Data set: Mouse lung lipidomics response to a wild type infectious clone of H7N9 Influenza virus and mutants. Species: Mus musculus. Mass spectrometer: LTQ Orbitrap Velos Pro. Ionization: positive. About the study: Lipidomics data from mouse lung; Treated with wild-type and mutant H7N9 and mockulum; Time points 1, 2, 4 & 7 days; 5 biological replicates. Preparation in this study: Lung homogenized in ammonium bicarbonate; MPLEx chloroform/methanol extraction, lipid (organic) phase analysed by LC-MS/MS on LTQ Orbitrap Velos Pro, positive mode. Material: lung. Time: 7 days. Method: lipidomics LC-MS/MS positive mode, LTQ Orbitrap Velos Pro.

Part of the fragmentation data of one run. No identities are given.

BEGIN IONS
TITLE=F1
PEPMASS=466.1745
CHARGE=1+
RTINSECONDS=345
393.0858 999
375.2946 61
345.8618 71
337.0236 375
291.0308 58
220.0225 60
183.1228 65
115.8740 64
112.8389 75
99.0444 93
92.9385 55
END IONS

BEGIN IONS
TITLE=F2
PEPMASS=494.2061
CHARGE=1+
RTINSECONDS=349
477.2771 79
476.4322 280
475.7269 141
449.9658 58
449.3541 999
434.1306 51
431.3172 244
420.4048 49
415.2221 59
413.4442 109
397.2924 59
395.4222 90
377.3559 47
355.2640 47
304.3558 71
261.2140 67
123.0905 76
113.0927 73
END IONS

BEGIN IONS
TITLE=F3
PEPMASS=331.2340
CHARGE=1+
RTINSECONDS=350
313.2644 78
271.2580 90
256.2330 123
254.9985 155
253.0141 198
199.1128 209
187.0492 99
185.0922 999
END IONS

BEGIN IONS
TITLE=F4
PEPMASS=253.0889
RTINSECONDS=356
235.1412 999
217.1493 227
211.9089 47
211.1673 108
207.1928 121
197.0418 104
195.0749 223
193.1327 154
176.9798 79
175.0858 73
169.1077 55
153.1680 58
141.1191 44
137.1573 57
END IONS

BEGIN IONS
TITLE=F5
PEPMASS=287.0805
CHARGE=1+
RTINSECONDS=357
270.0523 176
269.0901 361
245.0582 56
231.1410 61
229.2241 52
217.1417 48
186.1825 53
185.2338 97
177.0170 999
175.1372 41
END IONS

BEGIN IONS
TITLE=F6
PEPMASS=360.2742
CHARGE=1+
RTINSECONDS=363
343.2092 153
342.1411 178
320.0404 64
318.8946 44
315.9119 44
315.0441 612
301.1470 999
300.1270 127
297.1211 380
283.1143 521
213.1340 49
199.1835 198
181.1754 206
163.1216 130
157.0336 62
144.9552 397
144.1272 89
84.9859 317
END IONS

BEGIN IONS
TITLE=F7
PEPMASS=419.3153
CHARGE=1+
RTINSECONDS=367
401.9427 109
401.2420 267
383.2627 53
378.7994 84
377.9163 49
375.2968 72
374.2556 164
361.2811 77
357.1957 56
356.2791 146
293.1501 543
275.0941 999
274.0403 74
265.2574 143
261.0238 56
149.0264 262
127.0854 832
85.0976 226
END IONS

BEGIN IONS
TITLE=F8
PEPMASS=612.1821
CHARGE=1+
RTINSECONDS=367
420.9935 112
417.0324 98
402.9823 165
357.0675 999
356.0699 397
355.0691 661
301.0590 132
299.0623 177
287.0066 191
286.0095 92
285.0096 320
283.0479 105
281.0503 144
239.0932 122
223.0800 102
221.0840 340
151.0424 83
149.0448 269
END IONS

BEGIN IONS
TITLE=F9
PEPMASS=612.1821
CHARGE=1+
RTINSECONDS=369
595.1459 65
593.9330 51
579.0228 98
549.2728 69
427.2697 51
417.0988 47
373.0742 88
357.0060 999
356.0493 422
355.0543 569
282.9704 54
281.0497 60
221.0579 47
END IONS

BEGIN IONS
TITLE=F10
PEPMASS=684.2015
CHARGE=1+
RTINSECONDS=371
475.0018 49
429.0880 333
418.9948 50
400.9830 115
359.0279 999
355.0696 631
341.0173 659
299.0613 150
285.0099 191
281.0506 134
239.0943 197
225.0426 313
221.0838 378
149.0447 237
END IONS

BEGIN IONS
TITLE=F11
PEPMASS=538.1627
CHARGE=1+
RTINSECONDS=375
417.0344 242
361.0269 161
346.9733 443
345.9759 127
344.9758 165
343.0157 138
328.9622 118
301.0588 873
300.0618 346
299.0615 624
283.0482 752
282.0509 286
281.0505 577
223.0692 112
167.0550 216
151.0416 266
150.0433 98
149.0446 999
END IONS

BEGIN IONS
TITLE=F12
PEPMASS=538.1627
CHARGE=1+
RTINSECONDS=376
521.0876 999
505.0533 342
282.9770 124
282.0063 65
280.9789 70
END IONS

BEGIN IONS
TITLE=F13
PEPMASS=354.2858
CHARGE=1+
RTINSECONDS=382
337.1355 428
336.0852 111
309.1648 130
175.0485 736
103.0436 999
END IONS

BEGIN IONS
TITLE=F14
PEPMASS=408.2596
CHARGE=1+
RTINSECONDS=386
391.3123 218
390.1887 999
364.1278 62
363.1520 987
361.2408 125
353.1236 153
351.1746 140
348.1814 105
345.1967 635
329.2043 260
327.2364 72
278.2063 221
277.2985 87
123.0640 73
115.1206 73
113.1288 136
109.1066 84
99.1137 145
END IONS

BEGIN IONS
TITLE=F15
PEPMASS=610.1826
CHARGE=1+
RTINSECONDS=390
425.3247 42
418.9939 56
415.0359 92
400.9834 116
355.0691 999
344.9758 46
299.0612 192
285.0091 278
281.0505 145
266.9980 54
239.0943 129
221.0837 309
149.0446 163
END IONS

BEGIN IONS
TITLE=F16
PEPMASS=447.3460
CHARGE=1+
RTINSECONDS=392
431.0598 703
430.1240 102
429.2321 227
411.4873 43
402.2861 81
384.1112 85
342.6730 79
307.1411 385
289.1058 999
273.2018 85
148.9780 74
141.0286 591
99.1043 173
85.0499 125
END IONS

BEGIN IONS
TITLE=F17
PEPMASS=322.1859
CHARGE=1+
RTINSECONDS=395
305.2227 168
304.2856 201
290.3537 42
278.0872 86
277.1028 999
196.1329 70
END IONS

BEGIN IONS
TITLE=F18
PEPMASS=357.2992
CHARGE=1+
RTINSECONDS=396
340.3110 97
339.2405 193
325.1940 52
323.1582 50
315.7579 91
312.2013 209
311.1665 60
299.8593 44
298.1510 61
296.9969 193
294.3575 82
269.0594 41
257.1160 41
245.1302 999
227.0759 105
132.9470 131
115.0608 378
END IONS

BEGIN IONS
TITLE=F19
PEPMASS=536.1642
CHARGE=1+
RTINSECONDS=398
415.0362 447
359.0282 148
344.9761 226
341.0179 114
326.9656 59
299.0616 999
281.0510 833
239.0946 53
223.0633 105
221.0841 124
167.0552 117
149.0447 594
147.0656 61
END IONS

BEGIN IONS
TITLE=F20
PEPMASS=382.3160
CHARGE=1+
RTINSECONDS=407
365.3039 122
364.2592 204
347.3735 66
337.2487 326
322.0344 69
319.0777 71
175.0877 612
103.0096 999
END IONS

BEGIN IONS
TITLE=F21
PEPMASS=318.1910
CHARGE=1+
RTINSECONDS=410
301.1066 999
300.0059 128
273.1974 69
258.0907 65
255.1171 48
113.1137 248
END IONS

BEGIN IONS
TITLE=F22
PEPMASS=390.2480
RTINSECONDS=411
373.2676 210
372.2469 999
355.2520 46
345.0548 240
327.2156 125
260.1745 56
184.9863 44
113.0526 48
END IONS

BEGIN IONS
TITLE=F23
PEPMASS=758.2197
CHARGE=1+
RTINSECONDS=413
740.5355 72
573.4928 122
555.6349 44
503.0691 999
429.0719 463
415.1130 106
355.1194 155
341.1106 152
281.0369 964
END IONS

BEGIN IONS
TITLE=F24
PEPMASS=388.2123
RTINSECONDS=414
371.2791 79
370.1683 127
343.9638 46
343.1439 999
325.1763 297
307.2742 40
163.0075 331
END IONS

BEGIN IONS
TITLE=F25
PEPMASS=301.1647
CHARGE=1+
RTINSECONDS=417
283.2054 67
283.0810 45
251.0320 50
240.2318 999
END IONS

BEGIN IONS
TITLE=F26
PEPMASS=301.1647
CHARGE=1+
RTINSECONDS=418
284.1336 177
283.1655 882
265.2831 104
259.9592 186
256.9861 82
256.1749 181
255.2602 199
245.2392 88
243.0367 176
241.0773 136
240.2347 999
231.2175 107
199.1584 95
197.1053 108
189.0573 68
187.1317 117
185.1051 74
171.1719 98
END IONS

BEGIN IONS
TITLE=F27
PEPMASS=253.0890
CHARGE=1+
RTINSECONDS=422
236.1534 58
235.1914 999
217.2271 271
211.0515 331
197.2414 88
195.1327 308
193.0957 129
189.2450 41
183.0181 48
177.1292 85
165.1596 60
155.1400 50
141.0745 65
123.0838 51
END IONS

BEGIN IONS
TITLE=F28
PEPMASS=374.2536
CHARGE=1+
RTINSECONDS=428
358.1260 94
357.1862 297
356.2269 229
330.1349 52
329.1035 999
311.9153 52
311.2689 441
293.1590 240
271.0742 111
255.1768 72
251.2719 66
246.0403 56
211.1448 59
206.2137 64
175.0855 53
157.1052 66
141.1298 95
97.0189 51
END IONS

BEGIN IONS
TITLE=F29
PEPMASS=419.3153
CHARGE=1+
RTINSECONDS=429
402.3344 80
401.1901 328
377.0711 49
374.2448 231
358.9541 59
356.2220 84
342.8658 49
338.2945 51
293.2207 347
275.0721 999
273.8976 48
265.3307 60
261.0464 49
149.1252 126
127.0306 678
71.0927 79
END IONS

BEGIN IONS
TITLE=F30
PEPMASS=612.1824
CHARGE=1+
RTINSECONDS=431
595.1786 102
594.4149 136
579.1955 65
566.8466 41
556.2466 120
373.1772 97
357.0400 999
356.0873 410
355.0666 737
283.0379 58
282.0698 45
281.0908 85
222.0397 41
221.0821 58
END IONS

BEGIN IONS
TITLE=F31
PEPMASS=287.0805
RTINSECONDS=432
270.1611 145
269.0559 320
259.1902 44
245.2497 48
241.8000 86
227.0612 140
205.0584 46
187.1175 53
177.0021 999
END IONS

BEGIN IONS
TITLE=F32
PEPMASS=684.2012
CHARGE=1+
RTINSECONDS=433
475.0024 61
429.0882 278
418.9949 57
400.9830 100
359.0282 999
355.0693 670
341.0178 657
299.0613 140
285.0095 218
281.0506 110
239.0947 151
225.0425 290
223.0632 61
221.0838 386
167.0548 58
149.0446 286
END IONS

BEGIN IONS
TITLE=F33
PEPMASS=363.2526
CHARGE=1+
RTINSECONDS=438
346.1267 120
345.1978 508
327.2587 53
321.1790 48
318.2415 42
303.1136 107
289.1413 42
281.2183 95
265.1949 203
247.0811 999
148.9684 252
99.0978 387
END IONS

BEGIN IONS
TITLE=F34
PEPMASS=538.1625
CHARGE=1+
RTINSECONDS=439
433.1543 101
417.0337 271
361.0241 161
346.9746 435
345.9762 147
344.9756 186
331.1287 108
301.0585 927
300.0617 344
299.0610 709
283.0479 725
282.0510 293
281.0508 591
225.0431 113
221.0835 132
167.0551 179
151.0414 273
149.0446 999
END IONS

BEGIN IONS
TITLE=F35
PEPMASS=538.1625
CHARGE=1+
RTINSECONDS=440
521.1982 999
520.2480 78
505.1310 412
465.3426 52
283.0416 120
281.1139 81
END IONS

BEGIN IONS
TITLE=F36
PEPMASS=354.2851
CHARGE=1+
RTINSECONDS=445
337.2018 408
336.2283 135
309.1046 101
175.0621 788
103.0631 999
END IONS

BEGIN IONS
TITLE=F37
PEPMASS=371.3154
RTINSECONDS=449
355.1770 364
353.1653 115
330.0567 67
329.1077 266
327.2245 42
326.3260 67
269.1444 66
259.1743 999
241.0900 253
195.1965 68
147.0440 238
129.0232 279
111.1061 42
END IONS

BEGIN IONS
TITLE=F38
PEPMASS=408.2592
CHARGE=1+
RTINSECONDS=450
408.2643 65
391.2174 184
390.2567 574
372.2089 87
363.2078 999
353.0844 172
349.2524 253
348.2715 100
345.1509 308
327.3010 72
295.3194 69
278.1652 141
141.0786 78
109.1205 78
101.0560 122
99.1106 109
97.0974 157
95.0845 67
END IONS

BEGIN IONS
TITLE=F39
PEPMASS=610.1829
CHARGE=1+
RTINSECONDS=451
425.3235 40
418.9945 63
415.0363 89
400.9841 125
355.0694 999
344.9759 53
299.0615 183
285.0094 294
281.0510 150
266.9978 46
239.0944 137
221.0839 283
149.0447 164
END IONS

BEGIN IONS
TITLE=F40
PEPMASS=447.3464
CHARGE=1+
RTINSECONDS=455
431.0833 500
430.2425 65
429.3176 286
402.2437 89
384.2481 85
307.0969 329
289.0236 999
273.1509 114
269.1813 43
141.0526 638
85.1177 234
END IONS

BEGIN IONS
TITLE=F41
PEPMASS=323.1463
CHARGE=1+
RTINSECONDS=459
305.1928 999
287.2129 193
279.0306 60
278.1407 389
277.1543 132
265.1218 88
263.0241 77
259.2723 77
251.1383 80
238.9580 60
235.1204 50
220.1395 40
178.9732 46
END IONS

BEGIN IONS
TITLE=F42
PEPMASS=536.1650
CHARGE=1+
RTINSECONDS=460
415.0362 477
359.0282 160
344.9759 229
341.0177 116
326.9653 64
299.0615 999
281.0510 888
239.0946 50
225.0424 44
223.0632 103
221.0839 116
167.0552 113
149.0447 602
147.0655 41
END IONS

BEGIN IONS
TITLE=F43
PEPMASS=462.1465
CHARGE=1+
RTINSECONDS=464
445.1107 999
444.3016 112
417.0905 160
399.1734 93
END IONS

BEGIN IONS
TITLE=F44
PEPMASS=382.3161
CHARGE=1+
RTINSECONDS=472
365.3403 146
364.2633 217
323.3956 41
322.3232 63
319.1961 75
175.0604 457
103.0461 999
END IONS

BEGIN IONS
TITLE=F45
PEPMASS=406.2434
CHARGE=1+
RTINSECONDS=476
389.3930 166
388.2406 999
374.4284 168
364.7840 221
361.2827 432
348.2675 89
346.1194 123
343.2404 645
332.4092 361
327.3460 90
324.9537 310
307.9791 100
289.2741 108
276.2224 351
213.1799 139
201.1346 111
187.2066 143
99.0812 85
END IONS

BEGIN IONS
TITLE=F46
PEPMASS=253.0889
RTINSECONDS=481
235.1172 999
234.1255 47
225.2015 99
221.0279 63
217.1321 196
211.0206 495
207.1283 169
197.1178 144
195.0056 265
193.0299 120
168.9936 59
165.1756 57
141.1324 54
133.0676 49
121.0653 54
115.0035 45
109.1183 45
105.0962 46
END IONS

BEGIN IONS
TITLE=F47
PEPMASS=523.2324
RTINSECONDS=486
507.2598 152
506.3239 843
505.4233 999
504.5648 520
487.0643 143
481.2659 197
478.4194 320
477.5795 254
465.3815 949
464.3817 107
463.4417 317
460.2818 167
448.4392 155
441.2531 107
436.2325 112
435.2851 115
402.3063 164
239.1415 112
END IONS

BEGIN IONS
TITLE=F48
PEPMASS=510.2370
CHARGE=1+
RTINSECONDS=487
465.1796 729
433.1535 999
409.1172 205
387.1931 725
377.0912 222
369.1823 79
331.1303 470
END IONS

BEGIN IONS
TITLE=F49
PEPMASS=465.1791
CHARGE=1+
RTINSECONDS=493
448.2361 69
447.4091 73
446.3356 61
434.1130 46
433.1586 999
409.0815 267
387.1800 723
END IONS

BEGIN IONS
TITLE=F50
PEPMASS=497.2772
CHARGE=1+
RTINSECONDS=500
480.1484 300
479.2660 949
468.1906 121
465.2437 198
461.1275 107
453.1083 117
452.2929 275
441.1706 456
440.2659 190
439.2987 225
437.3196 106
434.3328 211
420.3368 114
419.2600 503
406.1665 109
401.1656 156
284.2327 107
111.1439 999
END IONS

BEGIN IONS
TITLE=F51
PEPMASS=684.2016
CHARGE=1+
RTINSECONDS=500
429.0883 351
418.9949 76
400.9848 116
359.0281 999
355.0694 540
341.0177 681
299.0619 124
285.0093 187
281.0510 134
239.0945 154
225.0424 325
223.0655 41
221.0839 377
167.0554 54
149.0446 261
END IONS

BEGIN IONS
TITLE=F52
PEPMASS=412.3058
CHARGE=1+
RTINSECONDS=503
395.2516 157
394.1637 405
377.1515 90
376.2722 81
370.2430 79
367.3167 999
353.2110 282
349.1716 219
337.3730 85
233.2242 160
215.2703 121
209.1906 293
191.1802 409
175.2061 99
145.0304 129
109.1118 83
103.0966 193
85.0900 75
END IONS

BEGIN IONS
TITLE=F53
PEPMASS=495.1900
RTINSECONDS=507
495.1893 999
439.1273 871
383.0647 38
369.1823 656
313.1194 285
283.1089 97
255.1701 48
195.0415 66
181.0255 114
179.0465 46
127.0153 41
END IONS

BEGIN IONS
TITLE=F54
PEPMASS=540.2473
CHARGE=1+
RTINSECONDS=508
495.1896 999
439.1274 674
369.1823 398
313.1194 182
283.1087 53
195.0411 48
181.0257 58
179.0467 42
END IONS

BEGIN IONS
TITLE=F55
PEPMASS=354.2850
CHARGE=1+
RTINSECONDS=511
337.1802 338
336.2645 127
309.1296 83
267.0039 43
175.0391 653
103.0623 999
END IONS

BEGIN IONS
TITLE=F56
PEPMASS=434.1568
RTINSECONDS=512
416.3669 112
398.3716 49
389.2203 999
388.1450 177
378.0867 128
377.1308 103
371.2419 81
322.9426 119
322.1197 73
320.9286 84
END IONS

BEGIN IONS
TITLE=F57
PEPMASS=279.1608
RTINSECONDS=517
261.1792 658
243.1676 268
237.2104 68
223.2369 96
219.0748 99
209.1356 127
204.9844 999
195.1892 114
191.1976 45
181.1046 54
179.1441 59
165.1531 125
151.1629 100
148.9820 257
137.0674 128
123.1583 97
109.1327 52
95.1121 88
END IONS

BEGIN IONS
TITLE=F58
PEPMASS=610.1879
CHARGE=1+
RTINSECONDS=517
418.9948 63
415.0358 84
400.9839 102
355.0695 999
344.9761 46
299.0614 183
285.0094 288
281.0507 152
266.9988 51
239.0944 120
221.0839 291
149.0447 164
115.1229 51
END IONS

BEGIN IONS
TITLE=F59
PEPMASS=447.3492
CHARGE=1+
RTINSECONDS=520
430.9955 165
429.2994 46
392.0355 79
391.1214 999
307.2036 68
289.1890 194
141.0534 133
99.0719 44
85.0339 42
END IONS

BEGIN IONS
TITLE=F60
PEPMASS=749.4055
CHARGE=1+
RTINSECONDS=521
731.6298 84
704.8315 46
674.4071 481
617.3881 999
605.4696 208
603.4532 908
565.4059 603
564.4623 74
563.3744 331
532.3154 51
520.3420 257
506.3508 189
285.2929 52
256.2969 105
244.2248 102
230.2228 179
199.2172 45
185.0672 396
END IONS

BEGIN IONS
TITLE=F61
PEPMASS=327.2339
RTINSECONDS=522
309.1531 547
299.1768 44
291.1603 211
285.0901 44
281.2522 80
271.1332 62
267.1765 123
250.9498 999
249.1333 47
227.1668 60
213.1397 69
174.9111 120
END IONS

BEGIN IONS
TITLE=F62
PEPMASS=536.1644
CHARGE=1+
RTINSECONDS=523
415.0367 485
359.0291 167
344.9763 217
341.0184 110
326.9660 76
299.0619 999
281.0513 847
239.0948 60
225.0431 46
223.0633 105
221.0842 136
184.0731 47
167.0554 135
149.0449 594
147.0657 46
END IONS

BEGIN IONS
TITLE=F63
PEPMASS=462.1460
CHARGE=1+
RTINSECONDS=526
445.0956 999
444.1606 127
417.2064 141
399.2620 47
END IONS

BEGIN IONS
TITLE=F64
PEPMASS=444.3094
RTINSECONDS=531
429.2007 44
427.3781 190
426.3293 269
399.9768 43
399.2162 999
395.3101 50
387.2472 49
386.3838 56
385.0171 70
381.2920 346
365.2949 95
363.3214 113
341.2256 105
339.3004 51
323.2560 59
END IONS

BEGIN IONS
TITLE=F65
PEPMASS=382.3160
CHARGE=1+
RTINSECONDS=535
365.3897 94
364.2114 262
347.3080 55
337.1476 160
336.2719 43
319.2332 57
175.0376 612
103.0201 999
END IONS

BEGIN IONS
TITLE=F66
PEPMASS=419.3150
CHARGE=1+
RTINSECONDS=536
402.2791 50
401.3739 264
383.1318 62
374.3926 63
363.0611 50
361.2703 47
359.3444 57
356.3302 114
301.1398 359
293.2162 355
275.0717 999
245.1209 85
149.0303 193
127.0995 547
123.0731 40
END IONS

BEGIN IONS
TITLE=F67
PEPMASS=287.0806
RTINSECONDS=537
270.9575 44
270.2364 221
269.1436 506
251.0669 59
246.0973 67
245.0894 84
244.0879 44
243.1101 72
242.0864 42
231.0486 56
229.0260 108
227.0356 203
226.0909 61
205.1023 110
199.0985 53
183.0974 43
177.0005 999
END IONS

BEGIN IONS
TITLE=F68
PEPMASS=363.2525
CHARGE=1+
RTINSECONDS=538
346.3178 90
345.1381 298
327.2800 56
318.0075 99
303.1038 50
300.0939 75
265.1239 193
247.0464 999
167.1722 52
149.0132 137
99.0967 420
END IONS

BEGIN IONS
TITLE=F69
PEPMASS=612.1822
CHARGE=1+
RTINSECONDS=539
420.9926 94
417.0354 116
402.9818 122
357.0674 999
356.0699 396
355.0697 536
301.0592 117
299.0613 158
287.0065 207
286.0094 116
285.0094 225
283.0481 87
282.0497 70
281.0523 114
239.0945 135
223.0810 114
221.0841 265
149.0448 228
END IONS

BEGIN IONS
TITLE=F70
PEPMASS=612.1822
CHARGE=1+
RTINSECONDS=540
595.3483 87
594.2792 70
579.1417 62
567.3804 61
549.3804 40
373.2300 70
357.0534 999
356.1084 287
355.0298 533
283.1053 58
281.1025 45
END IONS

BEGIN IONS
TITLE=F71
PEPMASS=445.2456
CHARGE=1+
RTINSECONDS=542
430.0416 999
428.2294 135
401.1812 242
383.2402 154
365.2663 51
342.1155 50
341.2129 43
END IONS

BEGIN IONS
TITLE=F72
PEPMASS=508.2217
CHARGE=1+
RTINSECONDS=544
491.0114 75
490.1234 312
463.1854 999
448.2851 50
445.3146 95
434.2845 43
421.2341 262
289.2516 50
122.0824 97
END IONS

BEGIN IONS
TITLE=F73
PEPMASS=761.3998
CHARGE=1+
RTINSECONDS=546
686.4937 45
619.3708 999
617.3674 459
615.3876 106
576.6930 114
532.2936 50
520.3625 70
505.1594 60
430.1591 56
242.1757 92
201.1420 192
199.1434 67
END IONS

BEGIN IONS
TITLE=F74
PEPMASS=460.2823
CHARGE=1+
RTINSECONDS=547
443.2374 265
442.1113 174
425.2679 51
416.3743 48
415.1895 999
405.2173 225
400.2077 64
397.2572 223
379.2886 78
END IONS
